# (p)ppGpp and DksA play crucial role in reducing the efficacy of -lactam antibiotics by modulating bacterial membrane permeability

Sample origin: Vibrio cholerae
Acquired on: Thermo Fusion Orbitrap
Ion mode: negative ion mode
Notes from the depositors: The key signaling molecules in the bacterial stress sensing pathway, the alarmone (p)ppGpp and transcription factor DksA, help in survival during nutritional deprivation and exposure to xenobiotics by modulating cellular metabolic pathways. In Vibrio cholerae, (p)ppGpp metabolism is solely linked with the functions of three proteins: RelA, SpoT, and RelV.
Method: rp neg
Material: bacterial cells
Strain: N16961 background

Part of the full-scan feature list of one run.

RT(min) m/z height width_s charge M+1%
1.76 171.008 1.5e4 11 - -
1.76 260.977 1.4e4 11 - -
1.76 264.074 1.4e4 7 - -
1.76 234.956 1.3e4 11 - -
1.76 173.009 1.2e4 16 - -
1.76 185.994 1.1e4 9 - -
1.76 236.956 1.1e4 9 - -
1.76 332.977 1.0e4 7 - -
1.76 292.988 1.0e4 11 - -
1.76 290.874 9.3e3 9 - -
1.76 393.947 9.1e3 9 - -
1.76 286.056 6.8e3 7 - -
1.76 397.924 6.7e3 7 - -
1.76 316.999 6.2e3 7 - -
1.76 262.015 6.2e3 7 - -
1.76 288.877 6.2e3 9 - -
1.76 116.921 6.0e3 83 - -
1.76 370.931 5.5e3 7 - -
1.76 252.901 5.4e3 12 - -
1.76 213.873 5.1e3 81 - -
1.76 304.987 5.0e3 7 - -
1.76 134.023 4.0e3 9 - -
1.76 275.959 4.0e3 7 - -
1.76 250.921 3.4e3 42 - -
1.76 343.867 3.1e3 23 - -
1.76 201.113 2.7e3 16 - -
1.79 229.874 2.8e4 172 - -
1.79 213.013 1.9e4 12 - -
1.79 91.235 5.5e3 19 - -
1.79 159.894 5.0e3 19 - -
1.79 223.902 4.5e3 104 - -
1.82 243.099 2.8e4 16 - -
1.82 302.899 7.2e3 88 - -
1.82 459.888 3.1e3 14 - -
1.82 357.873 3.1e3 27 - -
1.85 288.120 1.6e4 14 - -
1.85 256.893 1.1e4 71 - -
1.85 218.876 4.0e3 16 - -
1.85 190.888 3.6e3 103 - -
1.88 163.941 2.1e4 168 - -
1.88 160.061 2.0e4 9 - -
1.88 90.993 1.6e4 27 - -
1.88 201.802 6.7e3 14 - -
1.88 231.099 5.0e3 12 - -
1.88 595.664 3.9e3 42 - -
1.88 127.002 3.1e3 23 - -
1.91 146.923 3.4e4 14 - -
1.91 305.932 3.0e4 9 - -
1.91 277.937 2.0e4 9 - -
1.91 172.962 1.8e4 9 - -
1.91 226.909 1.4e4 39 - -
1.91 277.842 1.3e4 7 - -
1.91 252.997 1.3e4 11 - -
1.91 327.914 1.2e4 9 - -
1.91 275.845 1.1e4 9 - -
1.91 244.962 9.1e3 11 - -
1.91 248.983 8.5e3 9 - -
1.91 366.071 8.2e3 18 - -
1.91 296.915 7.8e3 9 - -
1.91 184.916 7.7e3 80 - -
1.91 355.914 7.5e3 12 - -
1.91 395.901 6.5e3 9 - -
1.91 276.978 6.2e3 7 - -
1.91 337.854 6.0e3 7 - -
1.91 90.774 5.9e3 14 - -
1.91 149.024 5.3e3 74 - -
1.91 292.870 4.7e3 44 - -
1.91 170.944 4.1e3 16 - -
1.91 262.935 3.9e3 9 - -
1.91 191.931 3.7e3 12 - -
1.91 225.927 3.1e3 23 - -
1.94 250.979 1.5e4 12 - -
1.94 123.946 1.3e4 97 - -
1.94 161.009 1.2e4 9 - -
1.94 133.050 8.3e3 7 - -
1.94 159.030 8.0e3 19 - -
1.94 285.874 7.5e3 7 - -
1.94 182.919 7.4e3 39 - -
1.94 214.929 6.8e3 11 - -
1.94 324.846 4.6e3 25 - -
1.94 152.925 4.0e3 28 - -
1.94 88.012 3.9e3 41 - -
1.94 309.870 2.9e3 11 - -
1.97 117.019 3.3e4 11 - -
1.97 91.014 1.6e4 19 - -
1.97 216.880 1.2e4 37 - -
1.97 209.949 9.9e3 71 - -
1.97 391.888 5.3e3 81 - -
1.97 367.907 5.0e3 39 - -
1.97 511.792 4.3e3 42 - -
1.97 261.813 3.8e3 30 - -
1.97 155.865 3.8e3 11 - -
1.97 140.035 2.8e3 19 - -
1.97 226.901 2.6e3 18 - -
2.00 245.895 2.0e4 35 - -
2.00 209.935 6.0e3 73 - -
2.00 396.891 5.9e3 35 - -
2.00 173.118 4.3e3 14 - -
2.00 379.821 2.7e3 18 - -
2.03 137.036 2.8e4 11 - -
